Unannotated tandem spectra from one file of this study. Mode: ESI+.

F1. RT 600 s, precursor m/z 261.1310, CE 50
peak_mz=84.959 | int=100 / peak_mz=56.964 | int=70 / peak_mz=261.131 | int=37 / peak_mz=165.923 | int=32 / peak_mz=129.902 | int=28 / peak_mz=147.913 | int=27 / peak_mz=93.057 | int=26 / peak_mz=111.891 | int=22 / peak_mz=102.970 | int=17 / peak_mz=183.934 | int=14 / peak_mz=91.053 | int=12 / peak_mz=55.934 | int=11 / peak_mz=106.064 | int=11 / peak_mz=143.881 | int=11 / peak_mz=121.017 | int=10 / peak_mz=193.918 | int=10 / peak_mz=93.069 | int=9 / peak_mz=120.080 | int=8

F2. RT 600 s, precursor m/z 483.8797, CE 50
peak_mz=110.070 | int=100 / peak_mz=88.038 | int=43 / peak_mz=86.095 | int=38 / peak_mz=72.080 | int=34 / peak_mz=185.055 | int=29 / peak_mz=201.122 | int=8 / peak_mz=70.028 | int=8 / peak_mz=203.066 | int=8 / peak_mz=249.098 | int=7 / peak_mz=335.146 | int=7 / peak_mz=143.044 | int=6 / peak_mz=98.022 | int=5 / peak_mz=221.102 | int=5 / peak_mz=111.073 | int=5 / peak_mz=252.108 | int=5 / peak_mz=266.124 | int=5 / peak_mz=167.044 | int=5 / peak_mz=155.092 | int=4

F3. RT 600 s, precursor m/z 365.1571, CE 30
peak_mz=365.157 | int=100 / peak_mz=184.170 | int=9 / peak_mz=233.070 | int=5 / peak_mz=277.096 | int=4 / peak_mz=321.122 | int=3 / peak_mz=106.065 | int=1 / peak_mz=189.044 | int=1 / peak_mz=259.085 | int=1 / peak_mz=207.054 | int=1 / peak_mz=154.086 | int=1

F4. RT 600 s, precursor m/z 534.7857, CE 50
peak_mz=129.100 | int=100 / peak_mz=70.063 | int=78 / peak_mz=84.079 | int=41 / peak_mz=110.069 | int=39 / peak_mz=84.042 | int=16 / peak_mz=255.144 | int=15 / peak_mz=226.154 | int=12 / peak_mz=86.094 | int=12 / peak_mz=155.080 | int=12 / peak_mz=120.079 | int=11 / peak_mz=168.075 | int=11 / peak_mz=140.080 | int=8 / peak_mz=175.117 | int=7 / peak_mz=200.138 | int=7 / peak_mz=253.092 | int=7 / peak_mz=239.113 | int=6 / peak_mz=130.104 | int=6 / peak_mz=383.192 | int=6

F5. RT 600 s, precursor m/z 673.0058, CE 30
peak_mz=215.139 | int=100 / peak_mz=101.071 | int=90 / peak_mz=129.102 | int=48 / peak_mz=353.182 | int=42 / peak_mz=246.156 | int=35 / peak_mz=225.124 | int=30 / peak_mz=197.129 | int=29 / peak_mz=258.109 | int=28 / peak_mz=84.045 | int=27 / peak_mz=86.097 | int=26 / peak_mz=663.343 | int=23 / peak_mz=371.192 | int=22 / peak_mz=240.134 | int=21 / peak_mz=606.802 | int=21 / peak_mz=638.801 | int=21 / peak_mz=663.845 | int=16 / peak_mz=242.150 | int=16 / peak_mz=243.134 | int=15

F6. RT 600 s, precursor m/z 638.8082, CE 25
peak_mz=166.053 | int=100 / peak_mz=277.085 | int=55 / peak_mz=295.096 | int=37 / peak_mz=481.160 | int=19 / peak_mz=569.292 | int=15 / peak_mz=213.087 | int=12 / peak_mz=586.320 | int=12 / peak_mz=129.102 | int=11 / peak_mz=259.075 | int=11 / peak_mz=102.055 | int=10 / peak_mz=463.149 | int=9 / peak_mz=629.802 | int=8 / peak_mz=406.128 | int=8 / peak_mz=258.108 | int=8 / peak_mz=482.259 | int=7 / peak_mz=187.072 | int=6 / peak_mz=230.114 | int=6 / peak_mz=499.288 | int=6

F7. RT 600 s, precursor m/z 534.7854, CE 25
peak_mz=530.531 | int=100 / peak_mz=530.781 | int=81 / peak_mz=531.031 | int=44 / peak_mz=530.282 | int=44 / peak_mz=534.785 | int=28 / peak_mz=526.028 | int=27 / peak_mz=526.277 | int=24 / peak_mz=531.282 | int=18 / peak_mz=471.896 | int=17 / peak_mz=129.101 | int=15 / peak_mz=472.231 | int=15 / peak_mz=353.224 | int=13 / peak_mz=526.529 | int=12 / peak_mz=226.154 | int=10 / peak_mz=525.780 | int=9 / peak_mz=485.926 | int=9 / peak_mz=481.276 | int=7 / peak_mz=509.604 | int=6

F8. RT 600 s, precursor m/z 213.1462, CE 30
peak_mz=149.940 | int=100 / peak_mz=84.960 | int=79 / peak_mz=131.930 | int=33 / peak_mz=131.974 | int=24 / peak_mz=102.970 | int=21 / peak_mz=90.903 | int=21 / peak_mz=90.948 | int=17 / peak_mz=149.985 | int=16 / peak_mz=149.961 | int=14 / peak_mz=120.981 | int=13 / peak_mz=89.060 | int=12 / peak_mz=56.965 | int=11 / peak_mz=167.972 | int=11 / peak_mz=88.952 | int=11 / peak_mz=173.001 | int=11 / peak_mz=55.934 | int=10 / peak_mz=167.951 | int=10 / peak_mz=169.933 | int=10

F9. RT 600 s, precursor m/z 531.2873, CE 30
peak_mz=217.081 | int=100 / peak_mz=348.122 | int=52 / peak_mz=104.052 | int=34 / peak_mz=189.086 | int=30 / peak_mz=516.314 | int=30 / peak_mz=129.102 | int=28 / peak_mz=203.121 | int=26 / peak_mz=445.277 | int=24 / peak_mz=186.123 | int=23 / peak_mz=231.115 | int=16 / peak_mz=469.313 | int=15 / peak_mz=447.191 | int=15 / peak_mz=257.160 | int=14 / peak_mz=260.160 | int=12 / peak_mz=370.245 | int=12 / peak_mz=356.229 | int=12 / peak_mz=147.076 | int=9 / peak_mz=419.196 | int=9

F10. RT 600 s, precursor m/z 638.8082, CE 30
peak_mz=166.053 | int=100 / peak_mz=277.085 | int=59 / peak_mz=213.087 | int=27 / peak_mz=295.096 | int=25 / peak_mz=129.102 | int=17 / peak_mz=102.055 | int=16 / peak_mz=259.075 | int=15 / peak_mz=74.024 | int=11 / peak_mz=187.072 | int=10 / peak_mz=75.027 | int=10 / peak_mz=84.081 | int=8 / peak_mz=70.065 | int=8 / peak_mz=481.159 | int=8 / peak_mz=84.045 | int=8 / peak_mz=195.076 | int=7 / peak_mz=569.293 | int=7 / peak_mz=463.150 | int=7 / peak_mz=397.208 | int=7

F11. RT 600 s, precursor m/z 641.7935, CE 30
peak_mz=219.134 | int=100 / peak_mz=120.081 | int=97 / peak_mz=74.060 | int=75 / peak_mz=72.081 | int=32 / peak_mz=118.087 | int=29 / peak_mz=84.081 | int=19 / peak_mz=201.124 | int=17 / peak_mz=129.102 | int=17 / peak_mz=231.098 | int=16 / peak_mz=102.055 | int=16 / peak_mz=173.129 | int=16 / peak_mz=241.082 | int=11 / peak_mz=249.124 | int=10 / peak_mz=259.093 | int=10 / peak_mz=230.150 | int=8 / peak_mz=84.045 | int=8 / peak_mz=220.138 | int=7 / peak_mz=213.087 | int=6

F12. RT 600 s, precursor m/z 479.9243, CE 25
peak_mz=157.133 | int=100 / peak_mz=86.096 | int=64 / peak_mz=185.128 | int=23 / peak_mz=147.076 | int=14 / peak_mz=248.124 | int=10 / peak_mz=259.092 | int=9 / peak_mz=136.076 | int=8 / peak_mz=158.137 | int=8 / peak_mz=130.050 | int=7 / peak_mz=231.098 | int=6 / peak_mz=243.134 | int=5 / peak_mz=215.139 | int=4 / peak_mz=84.044 | int=4 / peak_mz=241.082 | int=4 / peak_mz=129.102 | int=3 / peak_mz=102.055 | int=3

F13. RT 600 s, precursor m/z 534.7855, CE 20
peak_mz=534.785 | int=100 / peak_mz=530.531 | int=82 / peak_mz=530.781 | int=69 / peak_mz=530.282 | int=41 / peak_mz=531.031 | int=38 / peak_mz=531.281 | int=15 / peak_mz=526.028 | int=8 / peak_mz=526.278 | int=7 / peak_mz=471.896 | int=5 / peak_mz=472.231 | int=4 / peak_mz=531.531 | int=4 / peak_mz=525.780 | int=3 / peak_mz=526.528 | int=3 / peak_mz=353.222 | int=2 / peak_mz=491.599 | int=2

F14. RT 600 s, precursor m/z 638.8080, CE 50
peak_mz=213.087 | int=100 / peak_mz=70.065 | int=71 / peak_mz=84.081 | int=70 / peak_mz=84.045 | int=65 / peak_mz=129.102 | int=61 / peak_mz=166.053 | int=59 / peak_mz=102.055 | int=41 / peak_mz=74.024 | int=41 / peak_mz=212.103 | int=28 / peak_mz=195.077 | int=27 / peak_mz=86.097 | int=27 / peak_mz=183.149 | int=26 / peak_mz=56.050 | int=23 / peak_mz=167.082 | int=20 / peak_mz=75.027 | int=20 / peak_mz=240.098 | int=18 / peak_mz=277.085 | int=18 / peak_mz=149.027 | int=15

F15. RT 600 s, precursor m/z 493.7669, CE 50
peak_mz=86.097 | int=100 / peak_mz=157.134 | int=12 / peak_mz=72.081 | int=12 / peak_mz=70.065 | int=8 / peak_mz=239.150 | int=8 / peak_mz=187.108 | int=6 / peak_mz=445.252 | int=6 / peak_mz=102.055 | int=5 / peak_mz=115.087 | int=4 / peak_mz=87.100 | int=4 / peak_mz=245.077 | int=4 / peak_mz=112.087 | int=4 / peak_mz=84.045 | int=4 / peak_mz=316.114 | int=4 / peak_mz=201.087 | int=4 / peak_mz=428.225 | int=3 / peak_mz=173.092 | int=3

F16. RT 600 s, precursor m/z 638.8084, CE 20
peak_mz=166.053 | int=100 / peak_mz=295.096 | int=50 / peak_mz=638.808 | int=42 / peak_mz=277.085 | int=38 / peak_mz=481.160 | int=38 / peak_mz=629.802 | int=33 / peak_mz=569.293 | int=26 / peak_mz=586.319 | int=23 / peak_mz=630.303 | int=21 / peak_mz=258.108 | int=13 / peak_mz=463.149 | int=10 / peak_mz=499.287 | int=8 / peak_mz=482.260 | int=8 / peak_mz=406.128 | int=8 / peak_mz=129.102 | int=7 / peak_mz=482.164 | int=6 / peak_mz=570.295 | int=6 / peak_mz=424.138 | int=5

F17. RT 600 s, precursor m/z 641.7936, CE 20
peak_mz=219.134 | int=100 / peak_mz=120.081 | int=23 / peak_mz=74.060 | int=22 / peak_mz=118.087 | int=18 / peak_mz=574.248 | int=14 / peak_mz=72.081 | int=13 / peak_mz=623.783 | int=11 / peak_mz=632.788 | int=11 / peak_mz=259.093 | int=10 / peak_mz=583.254 | int=9 / peak_mz=574.749 | int=9 / peak_mz=641.793 | int=8 / peak_mz=624.283 | int=7 / peak_mz=220.138 | int=7 / peak_mz=633.289 | int=6 / peak_mz=231.098 | int=5 / peak_mz=201.124 | int=5 / peak_mz=583.755 | int=5

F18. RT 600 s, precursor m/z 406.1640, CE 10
peak_mz=406.164 | int=100

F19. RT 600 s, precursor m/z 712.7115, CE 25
peak_mz=712.711 | int=100 / peak_mz=707.039 | int=89 / peak_mz=707.373 | int=74 / peak_mz=706.707 | int=41 / peak_mz=707.706 | int=40 / peak_mz=708.039 | int=19 / peak_mz=701.034 | int=8 / peak_mz=481.274 | int=7 / peak_mz=701.368 | int=7 / peak_mz=129.100 | int=6 / peak_mz=516.248 | int=6 / peak_mz=257.122 | int=5 / peak_mz=498.302 | int=5 / peak_mz=701.701 | int=4 / peak_mz=516.748 | int=3 / peak_mz=385.217 | int=3 / peak_mz=700.706 | int=3 / peak_mz=707.841 | int=3

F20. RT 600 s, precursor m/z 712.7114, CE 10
peak_mz=712.711 | int=100 / peak_mz=707.041 | int=1

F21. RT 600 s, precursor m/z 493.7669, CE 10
peak_mz=493.767 | int=100 / peak_mz=185.129 | int=6 / peak_mz=452.925 | int=2 / peak_mz=485.254 | int=2 / peak_mz=86.097 | int=2 / peak_mz=362.909 | int=1 / peak_mz=327.038 | int=1 / peak_mz=157.133 | int=1 / peak_mz=314.171 | int=1 / peak_mz=488.922 | int=1 / peak_mz=401.706 | int=1 / peak_mz=428.220 | int=1 / peak_mz=344.899 | int=1 / peak_mz=459.267 | int=1 / peak_mz=470.938 | int=1 / peak_mz=429.198 | int=1 / peak_mz=167.034 | int=1 / peak_mz=485.756 | int=1

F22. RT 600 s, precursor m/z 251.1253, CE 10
peak_mz=251.125 | int=100 / peak_mz=227.954 | int=6 / peak_mz=232.928 | int=5 / peak_mz=210.950 | int=3 / peak_mz=209.943 | int=2 / peak_mz=228.950 | int=2 / peak_mz=228.912 | int=2 / peak_mz=226.954 | int=2 / peak_mz=227.973 | int=2 / peak_mz=227.879 | int=1 / peak_mz=204.957 | int=1 / peak_mz=228.961 | int=1 / peak_mz=80.947 | int=1 / peak_mz=228.925 | int=1 / peak_mz=208.943 | int=1 / peak_mz=188.023 | int=1 / peak_mz=229.074 | int=1 / peak_mz=209.984 | int=1

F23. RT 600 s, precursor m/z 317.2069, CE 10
peak_mz=317.207 | int=100 / peak_mz=120.081 | int=4 / peak_mz=254.175 | int=3 / peak_mz=299.197 | int=2 / peak_mz=312.931 | int=2 / peak_mz=300.155 | int=1 / peak_mz=93.055 | int=1 / peak_mz=252.970 | int=1 / peak_mz=290.102 | int=1 / peak_mz=299.258 | int=1 / peak_mz=270.980 | int=1 / peak_mz=273.007 | int=1 / peak_mz=84.081 | int=1 / peak_mz=155.070 | int=1

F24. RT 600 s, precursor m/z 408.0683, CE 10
peak_mz=408.068 | int=100 / peak_mz=328.111 | int=2

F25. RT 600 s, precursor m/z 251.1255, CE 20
peak_mz=251.125 | int=100 / peak_mz=227.955 | int=6 / peak_mz=232.928 | int=5 / peak_mz=210.950 | int=4 / peak_mz=204.957 | int=3 / peak_mz=226.954 | int=2 / peak_mz=228.950 | int=2 / peak_mz=209.943 | int=2 / peak_mz=228.912 | int=2 / peak_mz=80.947 | int=2 / peak_mz=228.962 | int=2 / peak_mz=227.879 | int=2 / peak_mz=204.938 | int=1 / peak_mz=228.925 | int=1 / peak_mz=203.938 | int=1 / peak_mz=84.959 | int=1 / peak_mz=229.075 | int=1 / peak_mz=208.943 | int=1

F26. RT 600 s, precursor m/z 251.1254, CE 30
peak_mz=251.125 | int=100 / peak_mz=84.959 | int=21 / peak_mz=227.954 | int=12 / peak_mz=203.938 | int=11 / peak_mz=204.938 | int=10 / peak_mz=210.951 | int=10 / peak_mz=204.957 | int=9 / peak_mz=56.964 | int=7 / peak_mz=104.106 | int=7 / peak_mz=232.928 | int=6 / peak_mz=102.970 | int=6 / peak_mz=80.947 | int=6 / peak_mz=176.938 | int=6 / peak_mz=200.918 | int=5 / peak_mz=228.950 | int=5 / peak_mz=226.954 | int=5 / peak_mz=228.962 | int=5 / peak_mz=205.936 | int=4

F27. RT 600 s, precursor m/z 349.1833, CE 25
peak_mz=349.183 | int=100

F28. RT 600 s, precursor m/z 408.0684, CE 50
peak_mz=237.102 | int=100 / peak_mz=280.144 | int=49 / peak_mz=211.087 | int=19 / peak_mz=70.065 | int=13 / peak_mz=238.106 | int=11 / peak_mz=281.148 | int=7 / peak_mz=214.032 | int=5 / peak_mz=263.118 | int=5 / peak_mz=328.111 | int=4 / peak_mz=243.059 | int=4

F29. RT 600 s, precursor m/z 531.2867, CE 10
peak_mz=531.286 | int=100 / peak_mz=445.276 | int=5 / peak_mz=447.190 | int=3 / peak_mz=516.313 | int=3 / peak_mz=147.074 | int=2 / peak_mz=348.121 | int=1 / peak_mz=423.249 | int=1 / peak_mz=217.080 | int=1 / peak_mz=260.159 | int=1 / peak_mz=446.280 | int=1 / peak_mz=484.888 | int=1

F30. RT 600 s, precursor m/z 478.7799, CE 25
peak_mz=478.780 | int=100 / peak_mz=254.149 | int=47 / peak_mz=155.080 | int=45 / peak_mz=70.063 | int=45 / peak_mz=226.154 | int=9 / peak_mz=367.233 | int=9 / peak_mz=339.238 | int=9 / peak_mz=80.946 | int=7 / peak_mz=72.079 | int=7 / peak_mz=86.094 | int=6 / peak_mz=255.152 | int=5 / peak_mz=413.233 | int=4 / peak_mz=422.238 | int=4 / peak_mz=127.085 | int=4 / peak_mz=469.774 | int=3 / peak_mz=288.922 | int=3 / peak_mz=320.830 | int=2 / peak_mz=470.270 | int=2

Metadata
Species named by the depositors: Homo sapiens
Data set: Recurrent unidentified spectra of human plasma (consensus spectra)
